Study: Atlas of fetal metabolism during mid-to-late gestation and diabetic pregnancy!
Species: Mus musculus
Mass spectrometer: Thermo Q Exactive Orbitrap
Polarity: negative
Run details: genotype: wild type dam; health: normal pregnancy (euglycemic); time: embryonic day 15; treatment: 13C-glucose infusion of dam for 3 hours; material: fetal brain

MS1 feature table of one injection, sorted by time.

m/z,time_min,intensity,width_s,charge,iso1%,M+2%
224.8822,18.70,2.5e4,27,-,-,-
102.0624,18.70,2.0e4,16,-,-,-
398.7902,18.76,1.8e5,30,-,-,-
480.7354,18.76,1.6e5,30,-,-,-
344.8217,18.76,9.7e4,30,-,-,-
160.9398,18.76,8.0e4,27,-,-,-
98.9469,18.76,7.2e4,13,-,-,-
160.9539,18.76,6.4e4,34,-,-,-
198.8931,18.76,4.8e4,20,-,-,-
360.8348,18.76,4.0e4,34,-,-,-
680.6460,18.76,3.9e4,37,-,-,-
582.6893,18.76,3.9e4,37,-,-,-
220.8971,18.76,2.7e4,27,-,-,-
106.0394,18.76,2.6e4,20,-,-,-
604.7359,18.76,2.3e4,24,-,-,-
458.7539,18.81,2.4e5,31,-,-,-
116.9536,18.81,2.4e5,27,-,-,-
580.6918,18.81,7.7e4,41,-,-,-
100.9630,18.81,7.7e4,37,-,-,-
482.7336,18.81,7.6e4,27,-,-,-
160.9422,18.81,7.5e4,31,-,-,-
236.9014,18.81,7.1e4,31,-,-,-
376.8085,18.81,6.6e4,27,-,-,-
696.6208,18.81,5.9e4,45,-,-,-
400.7881,18.81,5.6e4,30,-,-,-
138.9581,18.81,5.4e4,34,-,-,-
542.7353,18.81,5.2e4,20,-,-,-
176.9373,18.81,4.9e4,41,-,-,-
618.6469,18.81,4.8e4,45,-,-,-
642.6909,18.81,4.4e4,27,-,-,-
116.9685,18.81,3.9e4,58,-,-,-
622.7078,18.81,3.8e4,20,-,-,-
384.8405,18.81,3.7e4,27,-,-,-
210.8805,18.81,3.6e4,20,-,-,-
134.9239,18.81,3.4e4,37,-,-,-
362.8585,18.81,3.3e4,20,-,-,-
269.8791,18.81,3.1e4,34,-,-,-
240.8946,18.81,3.1e4,27,-,-,-
163.9351,18.81,3.0e4,34,-,-,-
720.6655,18.81,2.8e4,45,-,-,-
509.7300,18.81,2.5e4,45,-,-,-
180.9506,18.81,2.4e4,24,-,-,-
177.9299,18.87,2.4e5,27,-,-,-
414.7641,18.87,2.3e5,27,-,-,-
496.7094,18.87,2.3e5,27,-,-,-
256.8688,18.87,2.1e5,24,-,-,-
97.9822,18.87,1.8e5,34,-,-,-
240.8562,18.87,1.7e5,27,-,-,-
520.7535,18.87,1.7e5,27,-,-,-
382.8423,18.87,1.4e5,27,-,-,-
512.6829,18.87,1.3e5,34,-,-,-
222.9225,18.87,1.2e5,41,-,-,-
72.9613,18.87,1.2e5,34,-,-,-
159.0049,18.87,1.2e5,34,-,-,-
301.8268,18.87,1.2e5,27,-,-,-
98.9470,18.87,1.1e5,21,-,-,-
636.6836,18.87,1.1e5,27,-,-,-
182.8974,18.87,1.1e5,27,-,-,-
194.9478,18.87,1.1e5,65,-,-,-
558.7094,18.87,1.0e5,38,-,-,-
460.7521,18.87,9.1e4,24,-,-,-
416.7621,18.87,8.5e4,27,-,-,-
116.9524,18.87,8.0e4,34,-,-,-
198.8943,18.87,7.9e4,27,-,-,-
236.8475,18.87,7.3e4,24,-,-,-
284.8844,18.87,7.2e4,30,-,-,-
620.7093,18.87,6.8e4,41,-,-,-
202.9001,18.87,6.6e4,27,-,-,-
179.9092,18.87,6.3e4,27,-,-,-
266.0096,18.87,6.0e4,93,-,-,-
504.7800,18.87,5.8e4,27,-,-,-
116.9647,18.87,5.4e4,34,-,-,-
198.8961,18.87,5.3e4,17,-,-,-
560.7073,18.87,5.2e4,27,-,-,-
138.8964,18.87,5.1e4,24,-,-,-
220.8510,18.87,5.1e4,24,-,-,-
314.8497,18.87,5.1e4,27,-,-,-
638.6814,18.87,4.9e4,52,-,-,-
138.9229,18.87,4.7e4,27,-,-,-
578.6863,18.87,4.6e4,17,-,-,-
72.9659,18.87,4.5e4,17,-,-,-
220.7989,18.87,4.5e4,20,-,-,-
440.7682,18.87,4.4e4,21,-,-,-
219.8809,18.87,4.2e4,20,-,-,-
236.9541,18.87,4.0e4,24,-,-,-
280.8490,18.87,3.9e4,24,-,-,-
243.9795,18.87,3.9e4,317,-,-,-
244.8919,18.87,3.5e4,27,-,-,-
508.7311,18.87,3.4e4,34,-,-,-
114.9787,18.87,3.4e4,27,-,-,-
240.8622,18.87,3.4e4,24,-,-,-
138.9823,18.87,3.3e4,34,-,-,-
95.9591,18.87,3.3e4,20,-,-,-
184.8926,18.87,3.3e4,51,-,-,-
222.0195,18.87,3.2e4,55,-,-,-
95.9743,18.87,2.9e4,17,-,-,-
138.9899,18.87,2.9e4,27,-,-,-
834.5326,18.87,2.9e4,35,-,-,-
394.7806,18.87,2.8e4,17,-,-,-
636.6186,18.87,2.7e4,59,-,-,-
536.7008,18.87,2.6e4,52,-,-,-
182.8645,18.87,2.5e4,23,-,-,-
94.9687,18.87,2.3e4,116,-,-,-
736.5747,18.87,2.3e4,38,-,-,-
780.6025,18.87,1.9e4,52,-,-,-
536.7275,18.92,2.4e5,24,-,-,-
115.9740,18.92,2.4e5,31,-,-,-
116.9541,18.92,2.3e5,37,-,-,-
116.9908,18.92,2.3e5,34,-,-,-
474.7276,18.92,2.2e5,31,-,-,-
238.8964,18.92,2.1e5,30,-,-,-
242.8939,18.92,2.0e5,27,-,-,-
141.9720,18.92,1.8e5,34,-,-,-
360.8605,18.92,1.6e5,24,-,-,-
134.9685,18.92,1.4e5,34,-,-,-
574.6833,18.92,1.2e5,27,1,21,40
596.6653,18.92,1.1e5,38,-,-,-
174.9226,18.92,1.1e5,27,-,-,-
285.8529,18.92,1.0e5,27,-,-,-
476.7256,18.92,1.0e5,27,-,-,-
538.7258,18.92,1.0e5,27,-,-,-
498.7720,18.92,9.2e4,20,-,-,-
340.8119,18.92,8.9e4,20,-,-,-
658.6652,18.92,8.6e4,31,1,25,51
498.7075,18.92,8.6e4,34,-,-,-
159.9638,18.92,8.5e4,31,-,-,-
116.9635,18.92,8.1e4,34,-,-,-
116.9401,18.92,8.0e4,27,-,-,-
203.9069,18.92,7.5e4,30,-,-,-
116.9660,18.92,6.8e4,20,-,-,-
116.9749,18.92,6.6e4,27,-,-,-
182.9090,18.92,6.3e4,17,-,-,-
392.7827,18.92,6.3e4,27,-,-,-
150.9578,18.92,6.2e4,62,-,-,-
196.9245,18.92,6.0e4,27,-,-,-
522.7517,18.92,5.9e4,24,-,-,-
119.0000,18.92,5.6e4,27,-,-,-
514.6811,18.92,5.4e4,52,-,-,-
598.6635,18.92,5.4e4,41,-,-,-
517.7170,18.92,5.1e4,17,-,-,-
612.6389,18.92,5.1e4,48,-,-,-
634.6205,18.92,5.0e4,34,-,-,-
303.8248,18.92,4.7e4,20,-,-,-
141.9532,18.92,4.7e4,27,-,-,-
97.9634,18.92,4.7e4,37,-,-,-
130.9736,18.92,4.2e4,34,-,-,-
614.6372,18.92,4.0e4,45,-,-,-
74.9724,18.92,3.7e4,27,-,-,-
500.7700,18.92,3.7e4,24,-,-,-
516.7180,18.92,3.7e4,41,-,-,-
179.9280,18.92,3.6e4,24,-,-,-
712.5945,18.92,3.5e4,45,-,-,-
238.8839,18.92,3.4e4,27,-,-,-
182.9034,18.92,3.4e4,34,-,-,-
552.6752,18.92,3.4e4,27,-,-,-
302.8564,18.92,3.4e4,17,-,-,-
340.8286,18.92,3.4e4,34,-,-,-
569.6992,18.92,3.3e4,27,-,-,-
182.9969,18.92,3.2e4,38,-,-,-
158.9102,18.92,3.1e4,31,-,-,-
139.9552,18.92,3.1e4,31,-,-,-
354.8269,18.92,3.0e4,21,-,-,-
197.9197,18.92,2.9e4,13,-,-,-
362.7941,18.92,2.9e4,24,-,-,-
118.9414,18.92,2.8e4,41,-,-,-
718.6014,18.92,2.7e4,41,-,-,-
357.7930,18.92,2.7e4,17,-,-,-
118.9215,18.92,2.6e4,24,-,-,-
190.8904,18.92,2.5e4,34,-,-,-
540.7235,18.92,2.4e4,14,-,-,-
609.6864,18.92,2.3e4,34,-,-,-
756.5580,18.92,2.3e4,34,-,-,-
667.6504,18.92,2.3e4,28,-,-,-
820.6211,18.92,1.9e4,20,-,-,-
116.9623,18.98,1.9e5,37,-,-,-
116.9927,18.98,1.5e5,27,-,-,-
430.7378,18.98,1.5e5,27,-,-,-
172.9157,18.98,1.1e5,96,-,-,-
72.9750,18.98,1.0e5,34,-,-,-
232.9039,18.98,1.0e5,37,-,-,-
116.9614,18.98,1.0e5,41,-,-,-
72.9620,18.98,9.5e4,24,-,-,-
160.9716,18.98,9.3e4,27,-,-,-
160.9549,18.98,8.6e4,31,-,-,-
116.9414,18.98,8.5e4,31,-,-,-
198.9352,18.98,8.4e4,34,-,-,-
116.9484,18.98,5.9e4,34,-,-,-
154.9364,18.98,5.6e4,17,-,-,-
161.0039,18.98,5.5e4,24,-,-,-
598.7270,18.98,5.3e4,31,-,-,-
72.9853,18.98,4.9e4,27,-,-,-
734.5764,18.98,4.7e4,24,-,-,-
115.0150,18.98,4.2e4,37,-,-,-
198.9807,18.98,3.9e4,31,-,-,-
296.8224,18.98,3.6e4,24,-,-,-
276.8940,18.98,3.3e4,27,-,-,-
154.9668,18.98,3.2e4,24,-,-,-
236.9596,18.98,3.1e4,20,-,-,-
567.6951,18.98,3.1e4,34,-,-,-
758.6214,18.98,2.9e4,41,-,-,-
378.7678,18.98,2.9e4,24,-,-,-
796.5770,18.98,2.7e4,45,-,-,-
144.9538,18.98,2.7e4,65,-,-,-
139.9920,18.98,2.6e4,34,-,-,-
550.7222,18.98,2.3e4,28,-,-,-
650.5946,18.98,2.2e4,48,-,-,-
872.4871,18.98,2.0e4,49,-,-,-
640.6812,18.98,1.9e4,24,-,-,-
182.9909,19.04,9.7e4,37,-,-,-
156.9380,19.04,9.0e4,93,-,-,-
674.6391,19.04,6.5e4,52,-,-,-
432.7359,19.04,5.3e4,27,-,-,-
184.9335,19.04,4.9e4,52,-,-,-
676.6370,19.04,4.4e4,34,-,-,-
150.9455,19.04,3.3e4,34,-,-,-
120.9603,19.04,2.7e4,31,-,-,-
118.9703,19.04,2.5e4,37,-,-,-
627.6639,19.04,2.5e4,31,-,-,-
194.9355,19.04,2.4e4,38,-,-,-
678.6395,19.04,2.4e4,52,-,-,-
125.9582,19.04,1.7e4,55,-,-,-
202.9166,19.09,7.3e4,48,-,-,-
72.9704,19.09,5.4e4,38,-,-,-
566.6957,19.09,3.2e4,27,-,-,-
586.6733,19.09,2.5e4,24,-,-,-
439.7744,19.09,2.4e4,31,-,-,-
798.5754,19.09,2.0e4,45,-,-,-
682.6455,19.09,2.0e4,34,-,-,-
116.9708,19.16,2.1e5,17,-,-,-
182.9365,19.16,1.0e5,102,-,-,-
198.8711,19.16,4.3e4,35,-,-,-
577.6870,19.16,2.6e4,45,-,-,-
184.9506,19.33,2.5e4,25,-,-,-
94.9689,19.45,2.1e4,27,-,-,-
95.0021,19.45,1.6e4,77,-,-,-
178.9018,19.45,1.5e4,209,-,-,-
117.9532,19.45,1.4e4,38,-,-,-
534.7081,19.45,1.3e4,20,-,-,-
497.7403,19.51,2.2e4,48,-,-,-
336.8078,19.56,1.9e4,34,-,-,-
396.7947,19.56,1.8e4,55,-,-,-
91.0296,19.56,1.5e4,84,-,-,-
161.9431,19.56,1.3e4,31,-,-,-
183.0268,19.62,6.2e4,65,-,-,-
184.9515,19.62,2.5e4,31,-,-,-
182.9544,19.68,7.4e4,115,-,-,-
294.8503,19.68,1.9e4,48,-,-,-
105.9343,19.68,1.6e4,42,-,-,-
470.7591,19.68,1.6e4,38,-,-,-
392.7726,19.68,1.4e4,31,-,-,-
664.6715,19.68,1.3e4,28,-,-,-
182.8963,19.73,8.1e4,77,-,-,-
370.8033,19.73,1.9e4,42,-,-,-
116.9929,19.73,1.5e4,24,-,-,-
380.8211,19.79,2.0e4,27,-,-,-
365.9653,19.79,1.7e4,49,-,-,-
403.9209,19.79,1.4e4,27,-,-,-
266.8918,19.85,1.8e4,34,-,-,-
364.8471,19.85,1.4e4,21,-,-,-
254.8618,19.90,5.0e4,86,-,-,-
382.8166,19.90,3.9e4,31,-,-,-
278.8764,19.90,3.4e4,28,-,-,-
376.7982,19.90,2.2e4,38,-,-,-
320.8328,19.90,2.1e4,31,-,-,-
442.7681,19.90,1.6e4,27,-,-,-
210.9249,19.96,6.3e4,38,-,-,-
304.8683,19.96,5.6e4,28,-,-,-
216.9298,19.96,4.8e4,35,-,-,-
360.8239,19.96,2.9e4,28,-,-,-
448.7881,19.96,2.2e4,28,-,-,-
426.7940,19.96,1.7e4,21,-,-,-
386.8252,19.96,1.4e4,18,-,-,-
326.8502,20.02,7.3e4,24,-,-,-
270.8921,20.02,6.2e4,42,-,-,-
344.8505,20.02,2.5e4,52,-,-,-
222.9096,20.02,2.4e4,28,-,-,-
282.9020,20.02,2.3e4,39,-,-,-
250.9177,20.02,2.1e4,49,-,-,-
292.8740,20.02,1.6e4,49,-,-,-
256.8625,20.02,1.5e4,21,-,-,-
310.8842,20.02,1.4e4,56,-,-,-
238.8879,20.08,5.2e4,59,-,-,-
366.8424,20.08,2.8e4,32,-,-,-
304.8593,20.08,1.7e4,56,-,-,-
408.8063,20.08,1.6e4,21,-,-,-
174.9167,20.08,1.5e4,71,-,-,-
244.9048,20.14,1.2e5,52,-,-,-
370.8512,20.14,3.1e4,53,-,-,-
330.8585,20.14,2.3e4,67,-,-,-
392.8330,20.14,1.8e4,60,-,-,-
287.9916,20.14,1.5e4,31,-,-,-
310.8763,20.19,5.3e4,67,-,-,-
288.8942,20.19,2.8e4,174,-,-,-
327.9838,20.19,1.6e4,67,-,-,-
184.8947,20.19,1.5e4,21,-,-,-
240.8887,20.19,1.3e4,46,-,-,-
350.8687,20.25,2.0e4,42,-,-,-
78.9575,20.31,1.6e4,249,-,-,-
325.1830,20.31,1.4e4,157,-,-,-
118.0074,20.37,1.5e4,278,-,-,-
182.9832,20.43,1.4e4,28,-,-,-
182.9559,20.55,7.2e4,84,-,-,-
182.9870,20.61,6.8e4,49,-,-,-
133.0167,20.66,1.7e4,188,-,-,-
224.9143,20.66,1.6e4,170,-,-,-
376.8591,20.72,3.1e4,170,-,-,-
266.9283,20.72,2.1e4,157,-,-,-
200.9560,20.78,5.6e4,160,-,-,-
183.0303,20.78,5.2e4,49,-,-,-
312.9007,20.78,2.0e4,156,-,-,-
316.8912,20.78,1.4e4,177,-,-,-
182.9549,20.83,8.1e4,46,-,-,-
255.9176,20.83,1.7e4,163,-,-,-
171.9587,20.83,1.4e4,126,-,-,-
182.8958,20.90,5.6e4,28,-,-,-
336.8666,20.90,2.9e4,190,-,-,-
178.9741,20.90,2.4e4,164,-,-,-
184.9851,20.90,1.9e4,31,-,-,-
294.9104,20.95,4.1e4,167,-,-,-
176.9405,20.95,2.2e4,160,-,-,-
262.9021,20.95,1.4e4,21,-,-,-
194.9510,21.08,1.1e5,160,-,-,-
134.9840,21.08,6.1e4,164,-,-,-
300.9155,21.08,1.3e4,153,-,-,-
182.9546,21.13,6.5e4,63,-,-,-
140.9765,21.25,8.9e4,184,-,-,-
276.9003,21.25,2.0e4,167,-,-,-
142.9616,21.25,1.8e4,164,-,-,-
154.9582,21.31,6.2e4,167,-,-,-
185.0268,21.31,1.9e4,81,-,-,-
312.9090,21.31,1.5e4,153,-,-,-
234.9437,21.37,3.3e4,164,-,-,-
192.9744,21.37,1.5e4,157,-,-,-
254.9181,21.49,1.6e5,170,-,-,-
354.8772,21.49,6.0e4,173,-,-,-
160.9633,21.49,2.3e4,164,-,-,-
184.8946,21.49,1.7e4,45,-,-,-
182.8969,21.54,6.9e4,107,-,-,-
141.9648,21.54,1.4e4,157,-,-,-
172.9689,21.60,2.5e5,184,-,-,-
158.9425,21.60,1.9e4,174,-,-,-
250.9467,21.66,2.5e5,177,-,-,-
394.8581,21.66,1.5e4,163,-,-,-
251.9461,21.83,3.0e4,177,-,-,-
198.9482,21.83,1.8e4,164,-,-,-
152.9820,21.89,2.3e4,157,-,-,-
256.9149,21.89,1.4e4,163,-,-,-
183.0296,21.94,5.8e4,38,-,-,-
315.8840,21.94,1.7e4,177,-,-,-
118.9500,21.94,1.6e4,170,-,-,-
388.8522,21.94,1.3e4,177,-,-,-
232.9484,22.06,2.1e4,150,-,-,-
154.9707,22.12,3.6e4,157,-,-,-
276.9249,22.12,1.8e4,150,-,-,-
292.9152,22.17,2.2e4,150,-,-,-
158.9745,22.17,2.2e4,160,-,-,-
328.8866,22.17,1.3e4,153,-,-,-
168.9596,22.23,3.8e4,153,-,-,-
372.8750,22.23,1.9e4,163,-,-,-
194.9630,22.23,1.7e4,153,-,-,-
173.9686,22.23,1.4e4,174,-,-,-
252.9428,22.29,2.5e4,170,-,-,-
212.9491,22.29,1.9e4,150,-,-,-
330.9203,22.29,1.9e4,194,-,-,-
234.9315,22.29,1.6e4,176,-,-,-
254.9298,22.35,1.9e4,157,-,-,-
288.0693,22.35,1.5e4,170,-,-,-
148.0500,22.46,2.2e4,48,-,-,-
152.0449,22.46,1.4e4,52,-,-,-
76.9898,22.46,1.4e4,167,-,-,-
176.9345,22.52,4.7e4,156,-,-,-
332.8950,22.52,4.4e4,173,-,-,-
114.9500,22.52,4.1e4,191,-,-,-
137.0340,22.52,2.3e4,61,-,-,-
107.0235,22.52,2.0e4,45,-,-,-
97.0392,22.52,1.7e4,76,-,-,-
95.0235,22.52,1.5e4,167,-,-,-
90.9698,22.58,2.2e5,194,-,-,-
74.9923,22.58,6.3e4,191,-,-,-
134.9595,22.58,5.3e4,178,-,-,-
148.9603,22.58,2.5e4,142,-,-,-
188.9531,22.58,1.8e4,139,-,-,-
132.9827,22.58,1.6e4,122,-,-,-
190.9175,22.58,1.6e4,125,-,-,-
156.9416,22.63,1.9e5,160,-,-,-
140.9640,22.63,1.2e5,160,-,-,-
222.9139,22.63,1.1e5,160,-,-,-
180.9567,22.63,9.1e4,160,1,13,-
109.0391,22.63,6.4e4,103,-,-,-
246.9288,22.63,5.9e4,163,1,15,-
182.9866,22.63,5.5e4,21,-,-,-
136.0500,22.63,3.5e4,58,-,-,-
125.0340,22.63,3.0e4,62,-,-,-
268.0702,22.63,2.9e4,146,-,-,-
121.0391,22.63,2.5e4,194,-,-,-
122.0343,22.63,2.5e4,55,-,-,-
113.0340,22.63,2.3e4,118,-,-,-
305.9930,22.63,2.2e4,97,-,-,-
214.9325,22.63,2.1e4,115,-,-,-
134.0344,22.63,2.1e4,69,-,-,-
